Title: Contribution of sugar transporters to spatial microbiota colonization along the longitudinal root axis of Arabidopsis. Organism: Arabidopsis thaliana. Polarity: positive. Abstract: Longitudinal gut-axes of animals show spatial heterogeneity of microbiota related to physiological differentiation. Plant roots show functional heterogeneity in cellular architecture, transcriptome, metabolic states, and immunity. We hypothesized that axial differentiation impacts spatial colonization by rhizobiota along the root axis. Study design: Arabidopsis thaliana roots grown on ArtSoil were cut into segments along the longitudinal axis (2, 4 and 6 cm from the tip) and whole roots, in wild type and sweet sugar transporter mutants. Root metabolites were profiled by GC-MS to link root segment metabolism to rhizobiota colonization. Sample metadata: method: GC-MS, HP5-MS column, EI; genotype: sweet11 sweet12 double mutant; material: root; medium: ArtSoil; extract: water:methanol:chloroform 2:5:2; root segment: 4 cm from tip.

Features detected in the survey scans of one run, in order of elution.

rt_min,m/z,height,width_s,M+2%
19.96,324.9,1.5e3,2,-
19.96,128.1,1.3e3,3,-
19.96,187.0,1.3e3,2,-
19.96,433.1,1.2e3,2,-
19.96,267.0,3.6e3,2,-
19.96,177.0,3.4e3,3,-
19.96,115.0,3.0e3,3,-
19.96,255.0,2.6e3,2,-
19.96,369.1,2.3e3,2,-
19.96,175.0,2.3e3,2,-
19.96,234.1,1.6e3,2,-
19.96,86.9,1.5e3,3,-
19.96,248.9,1.5e3,2,-
19.96,179.0,1.5e3,2,-
19.97,265.0,2.3e3,2,-
19.97,505.1,1.3e3,1,19
19.97,263.0,1.6e3,2,-
19.97,270.0,1.8e3,3,-
19.98,197.0,6.4e3,2,-
20.00,284.1,2.3e3,2,-
20.01,213.1,3.5e3,2,-
20.01,111.1,3.3e3,2,-
20.01,83.1,3.2e3,2,-
20.01,145.0,2.9e3,2,-
20.01,71.1,2.7e3,2,-
20.01,85.1,2.6e3,2,-
20.01,95.1,2.5e3,2,-
20.01,132.0,2.5e3,2,-
20.01,98.0,2.1e3,2,-
20.01,159.0,2.1e3,2,-
20.01,70.0,2.1e3,2,-
20.01,84.0,2.0e3,2,-
20.01,82.0,1.5e3,2,-
20.01,172.0,1.3e3,2,-
20.02,201.1,5.9e3,2,-
20.02,313.2,5.1e3,1,-
20.02,329.2,3.8e3,2,-
20.02,97.0,3.0e3,2,-
20.02,247.1,2.6e3,2,-
20.02,139.1,2.2e3,2,-
20.02,91.0,2.1e3,3,-
20.02,297.1,1.6e3,1,-
20.02,202.0,1.6e3,2,-
20.02,246.1,1.5e3,2,-
20.02,112.1,1.4e3,2,-
20.02,123.0,1.3e3,2,-
20.10,84.0,2.2e3,2,-
20.10,228.1,2.0e3,2,-
20.10,116.0,1.6e3,2,-
20.10,131.0,8.4e3,2,-
20.10,129.0,6.5e3,3,-
20.10,213.1,4.4e3,2,-
20.10,97.0,4.3e3,2,-
20.10,145.1,4.0e3,2,-
20.10,95.0,3.6e3,2,-
20.10,143.0,3.5e3,2,-
20.10,159.0,3.4e3,2,-
20.10,247.1,3.2e3,2,-
20.10,98.1,2.9e3,2,-
20.10,113.0,2.7e3,2,-
20.10,231.1,2.6e3,2,-
20.10,157.0,2.6e3,2,-
20.10,70.0,2.5e3,2,-
20.10,82.0,2.2e3,2,-
20.10,246.1,2.2e3,2,-
20.10,172.0,2.1e3,2,-
20.10,215.0,1.9e3,2,-
20.10,67.0,1.9e3,4,-
20.10,123.0,1.7e3,2,-
20.10,154.1,1.6e3,2,-
20.10,313.2,7.8e3,2,13
20.10,71.1,4.0e3,3,-
20.10,139.0,2.9e3,2,-
20.10,156.0,2.6e3,2,-
20.10,109.0,2.4e3,2,-
20.10,229.1,2.4e3,2,-
20.10,81.0,2.4e3,3,-
20.10,169.0,2.3e3,2,-
20.10,297.2,2.3e3,2,-
20.10,91.0,2.2e3,3,-
20.10,170.1,1.5e3,2,-
20.10,171.0,1.5e3,3,-
20.10,125.0,1.5e3,2,-
20.10,110.0,1.3e3,2,-
20.11,201.1,9.4e3,2,15
20.11,117.0,6.6e3,3,-
20.11,111.1,5.8e3,2,-
20.11,329.2,5.7e3,2,-
20.11,83.1,4.7e3,2,-
20.11,132.0,4.3e3,3,-
20.11,85.1,3.2e3,3,-
20.11,112.0,2.8e3,2,-
20.11,173.0,2.7e3,2,-
20.11,469.4,2.1e3,2,-
20.11,130.0,2.1e3,2,-
20.11,386.2,2.0e3,2,-
20.11,72.0,1.5e3,3,-
20.11,328.1,1.3e3,2,-
20.11,204.0,5.3e3,4,-
20.11,99.0,2.2e3,3,-
